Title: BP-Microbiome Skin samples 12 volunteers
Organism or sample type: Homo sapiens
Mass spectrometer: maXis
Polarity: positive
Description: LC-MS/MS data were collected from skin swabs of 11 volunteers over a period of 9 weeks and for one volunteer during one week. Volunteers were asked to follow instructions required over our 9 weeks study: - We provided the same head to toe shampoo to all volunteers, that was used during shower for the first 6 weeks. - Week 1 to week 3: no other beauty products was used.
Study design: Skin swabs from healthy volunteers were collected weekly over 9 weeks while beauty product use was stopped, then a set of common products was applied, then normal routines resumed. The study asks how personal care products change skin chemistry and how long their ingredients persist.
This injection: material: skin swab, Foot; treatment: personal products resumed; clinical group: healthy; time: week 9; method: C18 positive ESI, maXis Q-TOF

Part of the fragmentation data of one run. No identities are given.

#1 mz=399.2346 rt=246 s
intense (> 30 %): 91.0511 102.0580 105.0661 125.0978 137.1340 165.1355 173.1313 183.1038 185.1238 210.1201 213.1422 219.0980 227.1718 335.1817 347.2107 359.2520 362.2008 363.2306 365.1958 382.2695 397.2531 399.2314.

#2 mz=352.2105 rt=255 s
intense (> 30 %): 114.0933 135.1186 239.1306 271.1737. moderate (5–30 %): 109.0981 129.0531 140.0666 163.0754 163.1338 196.1206 233.1159 238.1448 251.1249 255.1734 279.2301 283.0700 291.1302 308.2251 317.1642 350.2030 352.2148.

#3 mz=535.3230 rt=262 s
intense (> 30 %): 109.0652 173.0975 203.1423 210.0829 223.1035 241.7446 267.1622 280.0646 289.1765 291.1541 311.0937 314.9802 336.1035 340.0987 352.1738 390.1065 479.8566 485.2847 515.3669 519.3822 533.3032 535.3162.

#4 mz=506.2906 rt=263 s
intense (> 30 %): 121.1036 133.0858 147.0400 163.0348 163.1109 177.1064 181.1224 189.1103 191.1112 210.1346 227.1257 245.1415 249.1912 281.0867 283.1515 309.2065 351.1559 433.2703 466.8254 468.2611 471.2651 498.4845.

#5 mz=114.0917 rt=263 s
intense (> 30 %): 96.0811 114.0900.

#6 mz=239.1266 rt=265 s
intense (> 30 %): 80.9491 106.0384 133.0840 133.0996 146.0581 163.0769 175.1357 185.1023 239.1231. moderate (5–30 %): 133.1707 176.0999 181.1237 203.0941 220.1853 222.1454.

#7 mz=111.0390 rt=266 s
intense (> 30 %): 87.0018 88.0227 97.0285 99.0025. moderate (5–30 %): 74.9718 82.0349 105.8747.

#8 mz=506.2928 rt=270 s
intense (> 30 %): 101.0723 153.0126 181.1279 189.1158 208.0707 209.1647 227.1287 248.1661 263.0902 303.1506 317.1607 320.8568 366.2111 371.2116 386.9716 436.3752 453.2455 471.2526 471.2929 491.3335 498.4837 504.2578.

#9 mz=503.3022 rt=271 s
intense (> 30 %): 87.0445 121.1036 123.0409 123.0806 133.0859 180.0792 185.1159 215.1205 244.7769 280.9169 317.1644 326.1415 360.9387 373.1408 382.7132 391.0338 431.2661 434.0779 471.2539 485.3023 500.6664 503.2987.

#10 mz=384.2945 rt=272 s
intense (> 30 %): 173.1518 367.2683 368.2722. moderate (5–30 %): 161.1291 193.1532 199.0996 223.0738 225.0974 226.1126 233.1130 263.1548 264.9735 267.0128 267.1038 280.0812 307.2871 324.2380 329.2183 349.2031 365.2342 369.4520 384.2901.

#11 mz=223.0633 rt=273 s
intense (> 30 %): 91.0588 99.0758 141.9551 189.0175 190.9932 223.0622. moderate (5–30 %): 99.0461 207.1771.

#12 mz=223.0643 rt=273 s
intense (> 30 %): 119.0906 126.9166 143.1109 191.0069 207.0309 210.0137 223.0644. moderate (5–30 %): 193.0039 208.0246 211.0289 215.1000.

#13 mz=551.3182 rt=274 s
intense (> 30 %): 83.0481 184.0867 191.0701 193.1172 219.1276 233.0856 307.9913 309.2310 326.1845 333.1651 334.2146 336.8874 344.2170 438.1960 439.2245 480.4184 509.4987 523.2355 539.5167 549.2150 549.3058 549.3803.

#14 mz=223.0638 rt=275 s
intense (> 30 %): 139.1177 169.9966 183.8118 191.9918 202.1067 207.1713 208.0306 209.0091.

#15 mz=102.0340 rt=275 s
intense (> 30 %): 79.0166 88.0247 97.0286. moderate (5–30 %): 99.1153.

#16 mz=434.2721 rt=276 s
intense (> 30 %): 137.0992 152.1140 153.0889 155.1100 155.1273 157.0995 181.0516 189.1132 217.1722 228.1198 229.1418 280.0513 282.1711 284.1514 331.1761 337.1612 376.8710 378.8805 389.1608 401.1420 415.2348 434.2766.

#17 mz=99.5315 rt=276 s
intense (> 30 %): 82.8544 88.0231 90.5237 99.5286. moderate (5–30 %): 90.8104 97.0266.

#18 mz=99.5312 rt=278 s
intense (> 30 %): 88.0246 90.5274 97.0273 99.5313. moderate (5–30 %): 97.7131.

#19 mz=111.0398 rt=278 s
intense (> 30 %): 74.9752 88.5233 90.5265 99.5303 108.5381. moderate (5–30 %): 97.0265 98.5106 98.6942 99.8012.

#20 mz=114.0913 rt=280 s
intense (> 30 %): 114.0913. moderate (5–30 %): 100.0179.

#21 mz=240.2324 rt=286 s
intense (> 30 %): 240.2322. moderate (5–30 %): 95.0512 142.0830 163.0749 204.8829 205.2074 207.0969 216.1860 223.1146 231.0264.

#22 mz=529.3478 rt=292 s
intense (> 30 %): 99.8946 101.0583 209.1531 217.1604 221.1628 227.1539 229.0665 247.1650 259.1263 275.1492 279.1935 283.1368 311.1882 327.1510 378.2692 441.1472 454.3382 477.3243 478.8466 493.2389 509.1084 511.3445.

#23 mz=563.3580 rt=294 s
intense (> 30 %): 157.0845 165.0922 193.1310 206.9367 218.1136 231.1201 236.1580 249.0689 263.1547 299.1352 334.2037 350.8432 372.2197 393.1790 415.2347 416.2359 416.7512 444.8921 457.2923 527.3179 529.2905 563.3656.

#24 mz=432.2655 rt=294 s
intense (> 30 %): 125.0934 139.0477 143.1038 163.1541 187.1119 189.1159 201.1243 211.0694 225.1107 227.1284 244.1614 250.9989 251.1218 253.1483 300.9189 349.1956 357.2319 359.2486 371.0317 397.2303 413.2660 417.1571.

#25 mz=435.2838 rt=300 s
intense (> 30 %): 136.0653 139.0513 171.0660 194.0935 209.1157 335.2256 344.1837 365.2188 378.2382 395.1798 417.2868 418.2661 421.2148 432.2199 433.2620 433.2910 435.2845. moderate (5–30 %): 187.1444 202.1094 265.1578 419.2831 433.2206.

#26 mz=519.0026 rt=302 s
intense (> 30 %): 140.0735 201.1496 210.8527 262.9740 269.1641 271.1507 291.2047 304.0927 311.2442 319.2670 362.2009 421.1942 425.3004 469.3068 481.2769 481.3205 498.4885 499.0659 501.2203 503.2759 503.5837 507.5054.

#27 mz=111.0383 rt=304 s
intense (> 30 %): 90.5246 98.5146 99.5321. faint (≤ 5 %): 99.9562.

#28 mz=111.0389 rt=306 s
intense (> 30 %): 97.0299 102.0319.

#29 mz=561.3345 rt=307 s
intense (> 30 %): 99.0461 119.0863 143.1109 149.1277 171.1414 175.0962 183.1001 227.1282 241.2502 261.1109 293.1349 331.2520 355.2319 357.2243 372.2081 380.0963 491.2277 503.1409 503.8962 505.3342 525.3039 561.3341.

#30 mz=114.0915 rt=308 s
intense (> 30 %): 114.0918. moderate (5–30 %): 114.1766 114.2871.
